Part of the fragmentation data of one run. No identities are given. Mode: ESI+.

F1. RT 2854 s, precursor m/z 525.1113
peak_list <- data.frame(peak_mz = c(516.491, 481.074, 229.779, 251.763, 503.093, 133.148, 221.203, 177.195, 517.161, 265.270, 339.875, 449.864, 352.997, 317.864),
  rel = c(100, 56, 35, 27, 27, 25, 21, 15, 14, 13, 12, 9, 8, 7))

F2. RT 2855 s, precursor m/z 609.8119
peak_list <- data.frame(peak_mz = c(600.995, 601.644, 503.122, 591.391, 327.930, 504.012, 251.793, 592.591, 371.935, 557.205, 295.813, 579.284, 393.944, 349.710),
  rel = c(100, 47, 23, 7, 7, 6, 6, 6, 5, 5, 4, 4, 4, 4))

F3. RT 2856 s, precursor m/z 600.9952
peak_list <- data.frame(peak_mz = c(502.824, 503.597, 327.943, 349.748, 229.798, 557.067, 578.937, 494.471, 329.304, 285.304, 305.872, 221.153, 265.288, 177.172),
  rel = c(100, 45, 35, 35, 32, 30, 26, 25, 20, 20, 19, 18, 17, 16))

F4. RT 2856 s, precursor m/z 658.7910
peak_list <- data.frame(peak_mz = c(649.992, 650.817, 525.137, 251.790, 273.742, 629.226, 606.824, 177.231, 356.007, 317.816, 221.147, 399.956, 605.887, 265.245),
  rel = c(100, 97, 94, 19, 18, 17, 14, 12, 12, 12, 11, 11, 11, 10))

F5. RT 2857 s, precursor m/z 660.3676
peak_list <- data.frame(peak_mz = c(650.275, 651.247, 524.927, 525.643, 652.410, 221.203, 273.781, 628.172, 251.763, 629.275, 399.897, 376.950, 317.844, 295.729),
  rel = c(100, 71, 13, 11, 8, 6, 4, 4, 4, 4, 4, 4, 3, 3))

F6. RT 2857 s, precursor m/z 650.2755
peak_list <- data.frame(peak_mz = c(524.898, 525.621, 251.745, 605.996, 516.439, 274.302, 354.843, 628.913, 383.167, 355.839, 265.261, 607.161, 398.724, 273.698),
  rel = c(100, 47, 37, 26, 24, 20, 20, 19, 18, 15, 15, 14, 14, 13))

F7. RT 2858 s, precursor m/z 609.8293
peak_list <- data.frame(peak_mz = c(601.187, 502.916, 602.208, 503.667, 591.415, 327.947, 371.973, 592.607, 557.141, 393.758, 251.837, 349.932, 295.788, 415.663),
  rel = c(100, 13, 11, 10, 8, 5, 4, 4, 4, 4, 4, 4, 3, 3))

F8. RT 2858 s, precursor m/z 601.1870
peak_list <- data.frame(peak_mz = c(502.861, 503.522, 327.795, 229.764, 579.123, 494.541, 349.714, 557.200, 221.243, 371.988, 273.709, 295.774, 305.786, 329.385),
  rel = c(100, 50, 43, 35, 33, 29, 29, 27, 27, 27, 23, 22, 18, 17))

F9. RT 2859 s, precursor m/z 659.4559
peak_list <- data.frame(peak_mz = c(650.177, 651.035, 525.119, 651.734, 251.823, 642.114, 607.201, 355.002, 229.740, 629.200, 221.099, 526.098, 177.153, 516.417),
  rel = c(100, 32, 32, 11, 7, 5, 5, 5, 5, 4, 4, 4, 4, 4))

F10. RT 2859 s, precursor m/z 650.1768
peak_list <- data.frame(peak_mz = c(525.002, 354.838, 606.228, 516.319, 627.876, 199.229, 628.868, 265.124, 398.797, 309.270, 339.132, 608.519, 243.159, 377.751),
  rel = c(100, 27, 24, 21, 14, 13, 12, 12, 11, 10, 9, 9, 8, 8))

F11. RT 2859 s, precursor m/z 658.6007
peak_list <- data.frame(peak_mz = c(650.213, 525.113, 651.167, 221.134, 251.732, 628.329, 273.859, 606.265, 376.904, 177.167, 229.796, 339.306, 526.105, 516.591),
  rel = c(100, 54, 19, 10, 9, 9, 8, 8, 8, 7, 7, 7, 7, 6))

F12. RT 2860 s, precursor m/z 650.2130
peak_list <- data.frame(peak_mz = c(524.912, 273.706, 516.570, 221.250, 355.000, 399.145, 606.289, 627.840, 376.996, 265.331, 635.360, 471.182, 606.987, 485.383),
  rel = c(100, 34, 16, 16, 16, 16, 16, 14, 14, 13, 11, 10, 10, 8))

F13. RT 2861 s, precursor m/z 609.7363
peak_list <- data.frame(peak_mz = c(600.953, 601.667, 502.881, 591.363, 592.483, 371.711, 349.968, 579.208, 273.818, 327.693, 393.997, 557.650, 494.430, 229.806),
  rel = c(100, 64, 16, 11, 8, 7, 7, 6, 6, 5, 5, 4, 4, 4))

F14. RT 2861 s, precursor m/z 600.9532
peak_list <- data.frame(peak_mz = c(502.986, 327.918, 371.922, 494.659, 349.775, 578.976, 251.766, 329.240, 285.279, 177.141, 305.869, 556.960, 393.729, 265.305),
  rel = c(100, 43, 34, 25, 19, 18, 17, 16, 15, 15, 14, 13, 12, 11))

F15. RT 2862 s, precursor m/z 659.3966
peak_list <- data.frame(peak_mz = c(650.234, 651.327, 525.614, 524.894, 273.879, 641.888, 377.033, 628.321, 399.018, 177.090, 221.116, 229.843, 516.119, 421.473),
  rel = c(100, 31, 16, 15, 6, 5, 5, 5, 4, 4, 4, 4, 4, 4))

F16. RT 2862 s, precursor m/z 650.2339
peak_list <- data.frame(peak_mz = c(525.062, 526.129, 273.742, 606.108, 628.201, 229.765, 377.062, 516.146, 398.743, 265.232, 221.123, 550.608, 353.240, 317.705),
  rel = c(100, 22, 22, 19, 16, 16, 14, 12, 12, 12, 11, 8, 7, 7))

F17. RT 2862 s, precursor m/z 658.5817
peak_list <- data.frame(peak_mz = c(649.988, 650.778, 524.852, 525.618, 273.910, 251.777, 606.173, 221.159, 339.403, 398.952, 383.381, 354.996, 628.126, 629.056),
  rel = c(100, 60, 52, 32, 17, 14, 11, 11, 11, 10, 9, 9, 9, 8))

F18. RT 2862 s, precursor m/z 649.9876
peak_list <- data.frame(peak_mz = c(524.829, 354.925, 525.537, 221.116, 295.746, 274.075, 628.069, 376.873, 265.266, 516.353, 383.302, 605.845, 177.168, 317.933),
  rel = c(100, 34, 31, 28, 24, 21, 20, 15, 13, 13, 11, 11, 11, 10))

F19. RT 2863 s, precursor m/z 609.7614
peak_list <- data.frame(peak_mz = c(601.168, 503.093, 602.129, 591.603, 349.931, 504.085, 557.253, 371.854, 592.513, 273.838, 295.780, 579.688, 251.799, 590.734),
  rel = c(100, 19, 11, 7, 5, 5, 4, 4, 4, 4, 4, 3, 3, 3))

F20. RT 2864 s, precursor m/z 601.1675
peak_list <- data.frame(peak_mz = c(503.075, 579.124, 557.110, 327.976, 349.726, 305.949, 329.271, 285.292, 494.439, 221.217, 251.787, 295.752, 393.875, 177.208),
  rel = c(100, 32, 27, 27, 23, 21, 20, 16, 16, 15, 15, 12, 11, 10))

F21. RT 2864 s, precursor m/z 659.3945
peak_list <- data.frame(peak_mz = c(650.213, 651.174, 524.876, 525.633, 376.947, 274.004, 606.129, 177.133, 383.417, 295.833, 628.793, 221.194, 652.486, 355.659),
  rel = c(100, 23, 16, 14, 5, 5, 4, 4, 4, 4, 4, 4, 3, 3))

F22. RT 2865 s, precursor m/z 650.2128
peak_list <- data.frame(peak_mz = c(524.892, 525.566, 251.732, 221.176, 376.973, 606.057, 229.886, 273.805, 355.021, 628.160, 177.163, 516.492, 265.219, 339.344),
  rel = c(100, 43, 29, 27, 24, 22, 17, 17, 16, 15, 13, 13, 11, 11))

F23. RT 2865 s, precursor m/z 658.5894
peak_list <- data.frame(peak_mz = c(650.249, 525.154, 606.154, 377.078, 651.242, 273.794, 251.825, 229.783, 177.143, 221.160, 628.191, 339.306, 526.104, 516.181),
  rel = c(100, 50, 12, 11, 10, 9, 8, 6, 6, 6, 6, 6, 6, 5))

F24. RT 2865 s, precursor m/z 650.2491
peak_list <- data.frame(peak_mz = c(524.914, 251.737, 376.755, 221.155, 273.974, 628.192, 606.576, 516.240, 295.721, 354.855, 597.143, 383.440, 605.718, 608.579),
  rel = c(100, 23, 22, 21, 18, 17, 16, 15, 14, 13, 13, 13, 12, 12))

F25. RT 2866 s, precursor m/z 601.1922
peak_list <- data.frame(peak_mz = c(503.083, 327.894, 349.952, 579.128, 557.060, 305.827, 371.739, 251.766, 221.181, 592.506, 285.352, 494.394, 177.170, 265.299),
  rel = c(100, 29, 29, 26, 26, 23, 16, 16, 15, 15, 14, 12, 11, 11))

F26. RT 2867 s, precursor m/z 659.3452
peak_list <- data.frame(peak_mz = c(649.989, 650.767, 525.143, 251.830, 398.967, 651.687, 628.341, 221.249, 526.252, 295.677, 605.961, 383.344, 177.162, 606.875),
  rel = c(100, 74, 39, 8, 7, 7, 7, 7, 6, 6, 5, 5, 5, 5))

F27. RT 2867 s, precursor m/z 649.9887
peak_list <- data.frame(peak_mz = c(524.922, 525.650, 606.176, 221.239, 376.900, 229.895, 516.450, 273.908, 265.014, 627.967, 354.946, 317.779, 207.758, 243.264),
  rel = c(100, 38, 32, 30, 25, 22, 19, 18, 18, 17, 15, 13, 12, 10))

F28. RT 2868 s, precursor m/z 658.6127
peak_list <- data.frame(peak_mz = c(650.188, 524.839, 525.622, 651.224, 606.234, 273.895, 251.753, 628.259, 339.303, 377.123, 229.746, 221.159, 516.329, 420.809),
  rel = c(100, 26, 22, 11, 10, 9, 8, 8, 8, 7, 7, 5, 5, 5))

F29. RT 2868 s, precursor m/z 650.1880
peak_list <- data.frame(peak_mz = c(525.087, 251.733, 606.045, 354.881, 516.556, 628.027, 420.696, 376.685, 552.753, 309.248, 221.149, 177.160, 377.425, 265.204),
  rel = c(100, 32, 24, 14, 13, 12, 11, 11, 10, 10, 9, 9, 8, 7))

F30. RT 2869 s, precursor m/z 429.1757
peak_list <- data.frame(peak_mz = c(235.206, 384.219, 382.389, 385.254, 411.379, 418.085, 412.234, 366.341, 409.378, 410.213, 269.275, 413.306, 381.303, 143.182),
  rel = c(100, 71, 19, 17, 15, 11, 10, 6, 5, 5, 4, 3, 3, 3))

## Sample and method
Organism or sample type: Halalkaliarchaeum desulfuricum
MS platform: LTQ XL
Study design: Intact polar lipids of halo(alkali)philic archaea from hypersaline lakes were profiled, one run per strain. The design is a survey of lipid composition across species, with no experimental treatment.
Setting: hypersaline lake isolate
Material: archaeal biomass lipid extract
Study: Lipidome of archaea From Hypersaline Lakes2
Tags: amylolytic natronoarchaea, sulfur-respiring haloarchaea, hypersaline lakes, lipids, archaea
MassIVE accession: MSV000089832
